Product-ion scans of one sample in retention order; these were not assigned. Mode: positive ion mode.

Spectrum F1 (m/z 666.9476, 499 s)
mz         intensity
=====================
666.9514   9946
664.4706   5630
664.4024   2053
663.4347   4106
646.9365   2368
646.4304   6265
621.3882   2632
600.4442   2263
599.4727   1895
599.4272   2316
588.6828   1895
581.2693   1842
393.2021   2106
365.1298   5317
345.2292   2158
339.2443   1790
325.1995   2158
291.2343   2473
261.1743   2158
229.1398   3420
139.0710   2000
87.0431    10000

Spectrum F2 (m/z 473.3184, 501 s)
mz         intensity
=====================
473.3184   8672
471.3860   583
471.3327   2769
452.3982   492
431.1759   492
418.2553   1057
417.2547   8159
362.1971   2168
361.1926   10000
356.3316   583
337.1032   911
306.1247   437
305.1312   4590
299.2333   601
250.0726   747
249.0680   3462
233.0771   638
230.2026   437
219.2119   492
155.1056   474
141.0559   656
135.0783   492

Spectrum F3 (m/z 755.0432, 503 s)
mz         intensity
=====================
755.0446   10000
752.5743   1995
746.5270   1272
738.5004   1416
737.5033   2081
679.4567   2861
621.4081   1604
563.3818   4177
506.3478   1373
505.3387   4856
447.2894   2788
389.2549   2225
371.2378   1879
302.1980   1315
273.1854   2399
244.1664   1965
233.1738   1936
215.1468   1401
175.1343   3223
157.1034   1821
117.0905   2847
81.0325    2067

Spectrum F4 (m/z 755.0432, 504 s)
mz         intensity
=====================
755.0453   10000
752.5500   872
751.5155   878
746.5359   1254
737.4965   922
679.4524   1260
622.4293   891
621.4169   1750
563.3831   1542
505.3411   1769
447.2938   1965
389.2515   2340
371.2399   866
302.2067   1210
273.1881   1530
244.1647   1087
233.1754   1394
215.1476   1099
186.1252   1431
175.1342   1738
117.0901   2844
87.0419    1001

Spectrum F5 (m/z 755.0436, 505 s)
mz         intensity
=====================
755.0429   10000
752.5663   1168
747.0295   1484
746.5360   1901
737.5066   2245
679.4641   1285
621.4207   2172
563.3798   2634
505.3368   1874
447.2886   2054
389.2576   2344
331.2329   1177
273.1833   2009
244.1692   2788
233.1754   1954
215.1487   1185
186.1270   1257
175.1320   2932
157.1055   1213
117.0910   3350
115.0740   1240
99.0800    1403

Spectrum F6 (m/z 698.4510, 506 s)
mz         intensity
=====================
698.4545   10000
696.4762   4033
696.2715   318
696.1566   285
695.9704   1793
695.5125   374
680.5994   246
675.4421   402
475.2845   251
365.1317   307
316.2062   374
287.6889   218
287.1849   246
258.1629   737
252.1906   223
229.1421   760
203.1281   776
200.1211   776
115.0745   246
87.0432    2179
81.0712    251
81.0318    369

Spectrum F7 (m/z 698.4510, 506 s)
mz         intensity
=====================
698.4518   10000
696.4804   1776
695.9747   3135
695.5451   294
695.4685   239
675.9395   216
675.4200   235
649.4008   267
417.2515   212
345.2277   189
341.1923   212
337.1043   193
316.7228   198
316.1898   304
287.6904   207
258.1602   271
229.1408   294
203.1305   396
200.1219   630
117.0927   488
101.0989   226
87.0440    2356

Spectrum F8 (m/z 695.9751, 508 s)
mz         intensity
=====================
695.9752   8828
694.4603   814
694.4133   571
693.9982   1171
693.4958   2986
693.4492   743
692.4828   986
692.4362   771
675.4392   814
603.4092   529
539.2163   614
485.3073   571
359.2052   529
319.2128   557
315.8703   614
258.1559   657
203.1251   843
200.1262   571
158.1260   529
145.0872   928
87.0442    10000
81.0311    1400

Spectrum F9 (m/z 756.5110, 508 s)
mz         intensity
=====================
756.5139   10000
754.5358   1340
754.0348   1515
679.4597   426
677.4545   412
622.4333   360
621.4107   644
563.3762   753
561.3558   379
505.3326   715
447.2944   701
389.2534   516
387.2319   331
365.1369   483
302.2068   445
273.1845   578
244.1664   554
243.1551   493
186.1243   331
175.1348   753
117.0901   805
115.0745   900

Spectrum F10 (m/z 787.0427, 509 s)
mz         intensity
=====================
787.0428   10000
785.5344   923
785.4745   518
785.2847   379
785.0805   594
784.5571   1846
784.0696   2390
783.6158   335
783.5599   386
737.5047   329
603.4163   266
563.3784   278
485.2908   329
485.2520   266
447.2968   575
445.2770   335
429.2903   266
337.1050   563
302.7277   266
244.1655   323
175.1305   348
117.0926   335

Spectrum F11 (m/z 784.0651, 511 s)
mz         intensity
=====================
784.0622   10000
782.0894   820
781.5837   1521
780.5106   807
780.4728   754
776.0695   1151
750.5823   1111
679.4613   1442
621.4159   781
505.3368   1045
389.2502   2010
331.2298   939
313.2086   939
302.2077   939
244.1702   833
233.1739   1045
215.1465   1256
175.1346   3452
117.0905   1931
101.0957   1521
99.0795    1138
87.0450    966

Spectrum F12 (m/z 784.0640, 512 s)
mz         intensity
=====================
784.0695   10000
782.1028   1031
781.5828   1870
780.4639   794
776.5580   1022
750.5917   2072
621.4164   1469
589.5338   1159
588.5319   931
563.3725   1268
505.3256   1405
447.2955   1195
302.2088   1268
273.1837   1086
260.2397   2117
244.1685   1633
243.2088   803
233.1758   776
215.1439   1232
186.1239   830
175.1340   2180
117.0900   2710

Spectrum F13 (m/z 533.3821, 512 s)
mz         intensity
=====================
533.3825   10000
531.3865   997
530.8425   143
506.3308   181
504.8295   137
445.1660   299
429.2901   156
422.0373   187
395.2184   174
337.1031   199
324.7988   174
282.2826   299
261.1363   243
252.1203   174
227.1133   187
210.0995   187
179.1105   162
158.9689   218
149.0573   187
99.0833    143
89.0570    168
87.0430    143

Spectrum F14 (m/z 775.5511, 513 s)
mz         intensity
=====================
737.5045   1436
679.4535   1206
621.4140   1394
563.3752   2435
505.3329   1847
447.2940   2053
389.2499   2053
331.2262   1530
302.7122   1471
302.2080   2605
291.2195   1776
273.1859   5986
244.1674   3259
233.1734   3640
215.1458   2112
186.1250   5693
175.1323   5981
117.0904   10000
115.0745   1277
101.0964   1989
99.0786    2488
81.0311    1224

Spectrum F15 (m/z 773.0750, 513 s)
mz         intensity
=====================
737.5036   2034
680.4594   1589
679.4642   1968
621.4199   3906
563.3837   3491
506.3353   1334
505.3330   1807
447.2946   3386
389.2523   2705
331.2221   1438
313.1940   1892
302.2068   3018
291.2155   1836
273.1883   6255
244.1660   6670
233.1738   5479
215.1444   5366
186.1229   4097
175.1331   8960
117.0904   10000
99.0810    1750
81.0319    1448

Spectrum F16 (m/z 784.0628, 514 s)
mz         intensity
=====================
784.0626   10000
782.0786   930
781.5860   1356
775.5410   1143
737.5002   1316
679.4644   1658
621.4236   1893
563.3777   1899
505.3375   1995
447.2973   2878
389.2560   1703
360.2468   812
302.7116   897
302.2091   1036
273.1880   1586
215.1463   851
186.1260   1232
175.1340   2460
117.0909   3406
115.0769   1064
99.0813    1115
81.0315    941

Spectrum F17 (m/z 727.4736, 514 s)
mz         intensity
=====================
727.4752   10000
725.4969   3184
725.4495   398
724.9946   2544
724.5015   326
704.9720   608
704.4668   547
341.2000   426
337.1034   310
258.1610   542
233.1727   492
214.1346   326
203.1287   431
200.1223   586
175.1318   967
157.1197   486
117.0893   680
108.0886   348
101.0951   481
99.0811    321
87.0437    3167
81.0331    448

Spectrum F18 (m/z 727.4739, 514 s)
mz         intensity
=====================
727.4742   10000
725.5029   3066
724.9966   3965
719.4926   296
708.5506   220
704.9725   256
704.4709   309
689.4375   251
649.4214   224
621.4158   224
417.2579   265
337.0905   256
258.1582   233
203.1271   466
200.1274   300
175.1314   534
159.1344   327
157.1233   413
117.0943   677
99.0804    233
87.0430    4331
81.0320    417

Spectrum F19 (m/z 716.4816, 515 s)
mz         intensity
=====================
713.5393   905
713.4805   1851
696.5461   1810
534.4806   1831
533.3409   925
516.4850   2334
417.2610   1127
316.2175   1127
306.2831   2153
263.2602   2032
262.2533   3440
261.1669   1127
258.1649   1307
250.2517   1127
233.1705   1187
229.1493   1931
213.0365   885
203.1296   1851
200.1172   1912
175.1314   925
117.0890   1710
87.0432    10000

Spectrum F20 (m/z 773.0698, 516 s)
mz         intensity
=====================
771.5159   1996
737.5002   1948
679.4645   2625
621.4200   5098
563.3788   3457
505.3364   3960
503.3227   2231
447.2947   4941
389.2502   3291
331.2264   2058
302.2067   4233
273.1876   5068
244.1663   5913
233.1739   4131
215.1451   7344
186.1237   3157
175.1320   5532
157.1217   2908
117.0900   10000
115.0737   2710
101.0941   1987
87.0432    2026

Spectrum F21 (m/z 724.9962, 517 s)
mz         intensity
=====================
724.9983   10000
723.0175   991
722.5112   981
722.4556   561
721.4930   938
704.4688   640
559.5145   824
457.2750   596
337.1026   552
320.2516   552
316.2075   675
291.2194   578
233.1720   1113
203.1301   1174
175.1332   1140
157.1241   876
137.1099   929
117.0896   1560
108.0878   955
101.0978   613
87.0443    6118
81.0303    684

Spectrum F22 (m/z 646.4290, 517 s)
mz         intensity
=====================
646.4294   10000
644.4515   2188
644.4091   1481
643.9452   2583
623.9312   1020
623.8983   658
429.2854   576
395.3365   543
365.1342   658
351.2518   592
338.1044   1250
337.1068   8813
293.7054   1151
267.2700   592
262.2589   543
235.2646   510
235.1581   905
175.1261   822
122.0723   526
117.0878   493
99.0799    773
81.0287    592

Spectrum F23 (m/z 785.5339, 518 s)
mz         intensity
=====================
785.5350   10000
783.5541   1890
783.0557   1836
782.5513   543
782.0797   479
776.0556   1096
775.5493   1209
679.4586   801
621.4158   633
563.3779   1102
561.3668   462
505.3365   958
447.2948   1062
389.2561   606
302.2078   868
273.1880   1035
244.1693   754
215.1458   747
175.1333   834
117.0905   1381
115.0748   509
99.0799    509

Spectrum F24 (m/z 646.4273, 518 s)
mz         intensity
=====================
646.4290   10000
644.4510   1768
643.9527   1095
643.6140   607
643.4458   739
545.3615   646
542.2392   422
533.3444   488
477.3499   1359
365.1439   686
349.2183   422
338.1045   449
337.1038   9668
293.1786   435
269.1794   475
235.1632   554
201.1622   660
186.1236   567
173.1360   449
157.1187   1161
101.0989   449
99.0743    475

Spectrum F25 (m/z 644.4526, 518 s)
mz         intensity
=====================
644.4568   10000
642.4623   4285
641.9274   3540
641.5133   4038
641.4410   3665
641.4147   2856
640.9220   5898
477.3578   5220
429.2870   3291
338.1133   3726
337.1092   3354
322.2242   3416
313.1903   2299
271.1577   2361
247.8147   2299
215.1613   3291
204.1593   3044
186.1221   2299
173.0967   2795
157.1228   3230
99.0720    2236
89.0616    2422

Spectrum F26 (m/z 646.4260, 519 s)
mz         intensity
=====================
646.4237   10000
644.4604   1443
643.9326   956
643.4352   806
642.9031   570
609.0125   554
478.3359   721
477.3508   721
337.1053   9180
319.1241   520
259.9741   604
235.1602   739
215.1644   1309
206.1426   755
157.1221   1124
131.0822   503
127.1097   554
117.0870   1074
115.0748   554
109.1019   554
81.0685    755
81.0350    554

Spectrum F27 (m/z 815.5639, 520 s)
mz         intensity
=====================
815.5614   10000
813.5918   1809
813.0863   1840
813.0135   376
737.5021   485
727.9786   273
621.4273   428
553.3574   242
496.8382   314
409.7718   320
389.2583   438
339.2376   294
305.8763   412
264.0340   242
262.1852   247
244.1795   294
233.1737   438
186.1265   247
175.1315   407
131.0345   263
117.0931   706
83.0847    247

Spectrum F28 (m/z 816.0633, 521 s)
mz         intensity
=====================
816.0632   10000
814.0922   793
813.5825   1702
813.0884   1627
812.5577   234
679.4599   328
563.3803   199
505.3412   284
447.2831   326
390.2546   189
389.2535   254
337.1061   261
323.9106   187
244.1646   197
233.1760   311
200.1264   187
186.1230   291
175.1324   286
157.1192   229
117.0898   721
99.0788    216
87.0439    184

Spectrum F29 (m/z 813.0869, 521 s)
mz         intensity
=====================
813.0823   10000
811.5363   1214
811.4658   2490
811.1026   2820
810.6222   1646
810.4660   2964
809.5894   4856
809.4705   7676
809.3414   1235
805.0692   1564
795.5329   1173
737.5109   1666
563.3709   1214
505.3485   1173
273.1884   1317
267.1766   1357
244.1723   1399
233.1730   1934
215.1445   1152
175.1346   3354
117.0906   3787
99.0793    1501

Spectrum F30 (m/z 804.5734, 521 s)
mz         intensity
=====================
804.5831   1460
802.5531   1023
801.5545   1378
801.5088   737
563.3801   1160
545.3939   737
505.3368   1310
447.2975   1392
389.2508   1160
387.2343   791
360.2556   900
273.1822   1432
244.1665   2238
233.1736   2306
215.1466   3384
175.1316   4312
157.1221   791
135.1035   969
117.0900   10000
115.0764   1255
108.0870   764
87.0426    1201

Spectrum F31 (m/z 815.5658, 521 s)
mz         intensity
=====================
815.5644   10000
814.0167   193
813.5874   2169
813.0873   2505
812.5876   335
811.6053   163
805.5917   180
805.0759   152
796.5470   160
737.5057   178
621.4215   294
505.3331   173
360.2524   186
337.1029   170
302.2134   210
291.2166   191
244.1660   218
233.1753   312
215.1447   202
186.1241   330
175.1348   565
117.0923   518

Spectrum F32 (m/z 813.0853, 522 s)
mz         intensity
=====================
813.0871   10000
811.5354   802
811.1216   1228
809.5993   952
809.4598   1542
804.5677   1478
795.5503   1792
737.4896   1178
728.9778   852
679.4658   940
563.3772   877
505.3314   1040
447.2938   1241
389.2646   1354
337.1059   927
331.2359   840
302.2093   890
273.1910   1642
233.1800   915
175.1340   1128
117.0907   2708
101.0930   764

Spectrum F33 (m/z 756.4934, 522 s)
mz         intensity
=====================
756.4985   10000
754.5211   3660
754.0212   2820
753.4773   446
733.9828   504
733.4847   497
697.5967   387
696.6014   775
475.2829   380
473.2715   395
365.1430   738
341.1958   460
338.1143   518
337.1050   1556
261.1618   482
244.1683   453
200.1173   438
183.0637   402
175.1388   650
157.1248   701
117.0932   599
87.0439    2578

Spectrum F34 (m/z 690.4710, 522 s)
mz         intensity
=====================
690.4747   10000
688.4944   1115
688.0008   1787
687.7951   307
687.4377   346
680.0091   490
675.5516   307
635.4920   336
549.3995   298
531.2496   307
365.1401   375
353.1955   327
320.2469   317
302.2108   317
301.1531   365
300.7128   317
264.1853   586
229.8167   375
208.8980   307
160.0992   288
157.1230   634
149.1359   365

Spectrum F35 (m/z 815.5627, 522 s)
mz         intensity
=====================
815.5630   10000
813.5870   2094
813.5114   181
813.0845   1687
812.5734   123
812.1086   130
737.5015   170
679.4655   172
621.4238   183
563.3762   191
505.3319   184
389.2530   266
302.2096   173
244.1680   162
233.1768   183
215.1452   193
175.1336   193
157.1240   136
117.0916   300
101.0948   126
87.0439    135
81.0306    123

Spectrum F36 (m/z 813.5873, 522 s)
mz         intensity
=====================
813.5873   10000
811.5874   940
810.6039   1914
805.0749   1077
795.5424   1086
737.5009   1621
679.4592   2216
621.4212   1285
563.3755   2155
506.3467   1112
505.3364   1440
447.2932   1630
389.2554   1405
331.2235   1569
313.2007   940
273.1828   1483
244.1667   1750
233.1762   1603
175.1334   2198
157.1228   1379
117.0899   3664
81.0320    1069

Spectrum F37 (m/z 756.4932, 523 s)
mz         intensity
=====================
756.4951   10000
754.5226   1993
754.3820   294
754.0148   2150
733.9906   192
733.4882   637
704.4720   264
696.6024   217
341.1948   206
337.1068   502
316.2076   244
261.1723   244
258.1691   313
229.1450   442
203.1272   662
200.1228   231
175.1350   285
157.1220   233
117.0905   351
99.0781    192
87.0446    2001
81.0325    189

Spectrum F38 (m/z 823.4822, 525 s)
mz         intensity
=====================
823.4858   10000
821.5612   1048
821.4780   934
821.0972   505
820.9184   1086
820.5831   707
767.4244   530
743.1962   518
655.2838   543
641.4542   631
591.2728   518
505.3120   530
467.8193   871
365.1349   493
337.1136   707
233.1729   581
137.1081   783
131.0305   505
117.0902   833
115.0756   493
108.0856   770
87.0475    530

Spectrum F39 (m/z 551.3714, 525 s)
mz         intensity
=====================
551.3707   10000
549.4059   786
549.3093   422
548.4048   658
531.4987   354
505.3373   491
409.2726   334
400.2589   403
387.2336   334
298.9093   413
298.3408   413
282.2900   521
247.8182   413
233.1744   462
217.0635   403
190.8970   334
186.1256   501
186.1032   354
157.1243   619
123.1237   324
117.0930   786
87.0424    550

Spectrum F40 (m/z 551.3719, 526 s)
mz         intensity
=====================
551.3731   10000
548.4261   485
548.3153   439
530.8588   339
525.8448   302
504.3202   302
438.2880   879
409.7747   494
408.2465   366
389.2547   632
385.0763   311
329.8914   311
296.0540   330
282.2139   311
273.1890   302
233.1745   485
186.1220   311
171.1044   357
121.0656   375
99.0812    302
85.0718    366
81.0310    668

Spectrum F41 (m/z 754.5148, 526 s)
mz         intensity
=====================
754.5143   7539
752.5383   2059
752.0226   3074
751.5392   5363
747.0505   1159
733.9936   3335
733.9130   1391
733.4999   3683
710.9933   1420
678.5826   1623
531.3122   1653
475.2890   1565
417.2737   1565
365.1378   1855
337.1025   4233
317.2405   1188
229.1411   2029
203.1272   2522
200.1199   2232
117.0892   1304
87.0437    10000
81.0312    1565

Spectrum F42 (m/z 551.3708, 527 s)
mz         intensity
=====================
551.3719   10000
549.4747   619
549.4236   558
505.3276   662
447.2991   464
378.3137   301
298.3560   490
296.2540   395
283.2832   524
280.2661   430
267.1786   301
255.1678   370
248.1598   301
244.1689   309
203.1148   301
189.0068   275
186.1230   911
157.1022   533
142.9422   284
117.0908   576
99.0804    430
87.0467    687

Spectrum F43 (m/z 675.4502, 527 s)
mz         intensity
=====================
675.4489   10000
673.4664   4065
672.9645   1434
672.5047   630
652.4387   782
631.3928   402
545.3718   413
391.2354   413
366.1333   935
365.1357   9478
338.1105   1761
337.1042   8447
337.0557   771
313.1960   446
264.1845   913
235.1577   533
233.1758   533
177.1171   391
117.0896   381
99.0781    1250
87.0427    804
81.0324    533

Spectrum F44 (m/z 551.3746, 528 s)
mz         intensity
=====================
551.3746   10000
549.4174   947
548.3790   1090
533.4605   473
505.3264   1147
494.5959   473
466.5600   545
388.1560   459
352.1017   502
338.1157   603
337.1016   488
327.1189   617
299.3516   560
297.3020   545
248.1655   588
244.1622   502
233.1837   603
213.1082   459
177.0913   488
158.1193   516
157.1013   1277
153.0599   545

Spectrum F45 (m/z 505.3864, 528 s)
mz         intensity
=====================
505.3879   10000
503.4098   801
503.3671   523
503.2818   4355
503.1770   383
502.8310   749
466.3605   349
465.3905   470
450.8586   435
447.3065   558
415.2491   383
409.1045   383
380.8692   470
339.0167   366
317.1383   470
313.1562   488
302.2924   383
260.9116   575
240.9691   366
221.1102   383
101.0947   314
80.9482    331

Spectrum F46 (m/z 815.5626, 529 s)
mz         intensity
=====================
815.5621   10000
813.5891   1219
813.0841   1115
812.5709   221
812.0717   286
804.5750   140
795.5505   185
679.4594   232
621.4196   221
563.3741   271
505.3321   197
447.2951   160
389.2530   201
337.1052   152
302.2073   162
273.1886   161
244.1650   159
175.1329   219
157.1215   136
117.0909   222
101.0953   138
99.0810    179

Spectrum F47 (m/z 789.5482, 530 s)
mz         intensity
=====================
787.5397   1338
787.0375   3928
786.6412   819
786.5296   5830
786.0159   10000
785.5170   7217
762.5058   1410
533.3234   735
387.7916   735
337.1066   1085
291.2109   1373
258.1660   831
233.1750   2734
200.1207   2325
175.1328   3181
157.1270   1711
137.1053   1072
117.0907   2517
115.0761   2603
108.0881   1277
101.0973   1121
87.0430    3457

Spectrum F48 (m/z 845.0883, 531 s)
mz         intensity
=====================
845.0875   10000
843.1078   948
842.6063   1927
842.1129   2435
841.5766   1174
840.8914   305
679.4515   287
621.4327   425
505.3418   259
447.2775   319
429.2859   226
365.1394   481
355.2166   213
337.1089   434
273.1857   388
244.1678   236
233.1794   213
176.1368   305
175.1305   430
117.0918   550
101.0973   319
99.0773    250

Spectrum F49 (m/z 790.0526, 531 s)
mz         intensity
=====================
788.5343   732
788.0286   519
787.5526   1324
787.0251   3782
786.5190   7661
786.0154   10000
785.5233   549
765.4828   468
764.0262   703
763.0051   622
734.4976   468
733.9948   519
475.2888   746
341.1912   497
337.1066   453
233.1716   797
230.1529   666
229.1429   841
117.0904   541
108.0858   753
101.0968   1112
87.0417    1346

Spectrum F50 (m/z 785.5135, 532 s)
mz         intensity
=====================
785.5154   10000
783.5367   3452
783.0381   2715
781.5331   272
764.0179   157
763.5123   192
763.0238   374
762.5121   491
417.2453   208
411.3577   210
359.2043   212
287.1954   187
261.1698   157
233.1712   160
229.1441   262
203.1264   233
200.1207   203
175.1334   164
117.0887   335
115.0775   185
101.0982   199
87.0438    1412

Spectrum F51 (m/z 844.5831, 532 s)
mz         intensity
=====================
844.5814   10000
842.6067   1613
842.2322   204
842.1085   1578
841.9324   161
841.5800   439
841.2379   284
795.5552   173
679.4586   191
621.4216   204
603.4045   159
563.3783   300
505.3268   420
447.2907   213
365.1378   289
337.1034   168
331.2131   248
244.1669   234
175.1329   398
117.0916   477
87.0431    161
81.0314    159

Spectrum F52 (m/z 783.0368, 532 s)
mz         intensity
=====================
783.0391   10000
781.5104   641
781.0677   1406
780.5696   1554
779.5106   863
779.4655   765
763.5098   826
763.4808   715
763.0218   1689
762.5065   2269
740.0012   789
733.4921   567
533.3356   654
445.2771   666
337.0956   703
291.2119   555
258.1604   851
203.1266   2096
175.1360   678
157.1191   900
117.0916   962
87.0441    7881

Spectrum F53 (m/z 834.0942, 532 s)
mz         intensity
=====================
830.6443   1445
737.4996   1752
679.4654   2142
652.5816   1394
634.5806   2177
621.4232   2654
505.3401   2279
447.2912   1735
389.2567   1990
360.2601   1428
302.7126   1752
302.2069   2739
273.1862   3250
255.1592   1462
244.1666   3503
233.1735   4268
215.1469   3911
186.1254   3623
175.1320   8472
117.0901   10000
115.0770   1956
101.0950   1599

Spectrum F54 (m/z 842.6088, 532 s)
mz         intensity
=====================
842.5997   10000
841.0796   1758
840.8867   2313
840.1326   2247
839.6371   1286
839.5653   1482
795.5560   1482
757.5078   1221
737.5045   1384
679.4649   1987
621.4088   1612
563.3721   1449
505.3318   1954
447.2914   2621
390.2517   1205
337.1063   1628
273.1847   1547
255.1540   1482
244.1685   1466
175.1324   2476
117.0915   5944
99.0808    1319

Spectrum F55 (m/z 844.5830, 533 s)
mz         intensity
=====================
844.5823   10000
842.6060   2006
842.1058   2192
841.9257   131
841.5771   281
841.2407   198
833.5915   150
737.5034   171
679.4660   140
621.4152   109
563.3738   229
505.3314   160
447.2974   140
337.1105   144
331.2237   115
302.2054   157
233.1713   219
215.1454   247
175.1290   253
117.0895   152
101.0971   202
99.0799    144

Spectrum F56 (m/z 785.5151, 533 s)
mz         intensity
=====================
785.5145   10000
783.5368   2256
783.4633   162
783.0363   1746
782.6250   151
782.4749   153
764.0397   167
763.7853   155
763.5176   242
763.0219   470
762.5097   419
733.4794   207
475.2820   160
417.2403   186
287.1873   270
258.1657   315
229.1419   172
204.1260   160
203.1308   153
200.1217   190
157.1202   174
87.0432    1406

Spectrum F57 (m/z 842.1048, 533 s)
mz         intensity
=====================
842.1058   10000
840.1220   1049
839.6212   946
834.1007   872
795.5501   1276
756.9814   777
737.4949   1459
680.4673   784
679.4640   1136
621.4199   1115
563.3744   1730
561.3610   770
505.3313   1312
447.2928   1892
389.2498   1027
365.1363   872
273.1863   1620
233.1746   1700
215.1457   909
175.1346   872
117.0920   2163
115.0763   1276

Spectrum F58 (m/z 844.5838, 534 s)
mz         intensity
=====================
844.5845   10000
842.6056   1619
842.1042   1390
841.5970   132
841.0946   109
834.0887   132
833.5927   143
795.5457   121
737.4962   199
679.4628   140
621.4171   144
563.3799   210
505.3391   140
447.2971   265
389.2543   154
302.2104   115
273.1873   116
186.1221   102
175.1333   286
117.0904   434
115.0756   117
81.0311    149

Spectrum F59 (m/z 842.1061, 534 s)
mz         intensity
=====================
842.1070   10000
840.1324   936
839.6304   2229
839.5800   929
795.5463   1772
737.5034   1935
680.4659   1161
679.4617   2400
621.4154   2377
564.3942   975
563.3760   2454
505.3358   2739
447.2941   2849
389.2497   1060
371.2452   1030
360.2514   1448
337.1040   952
331.2230   1293
233.1781   1037
117.0901   3252
99.0812    1733
81.0312    936

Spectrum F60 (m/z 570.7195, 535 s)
mz         intensity
=====================
570.7205   10000
568.5790   399
567.5807   490
563.3720   451
561.9623   333
447.3011   340
429.2823   490
389.2591   386
331.2123   379
312.3119   503
311.3129   490
283.2812   974
274.1879   307
273.1741   412
248.8375   340
247.8275   327
233.1752   523
186.1267   412
185.1167   484
99.0780    458
87.0468    327
81.0309    889

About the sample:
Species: Homo sapiens
Mass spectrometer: maXis
This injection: material: feces
Project: Danone fermentation study
Keywords: fecal, fermentation, fermented foods
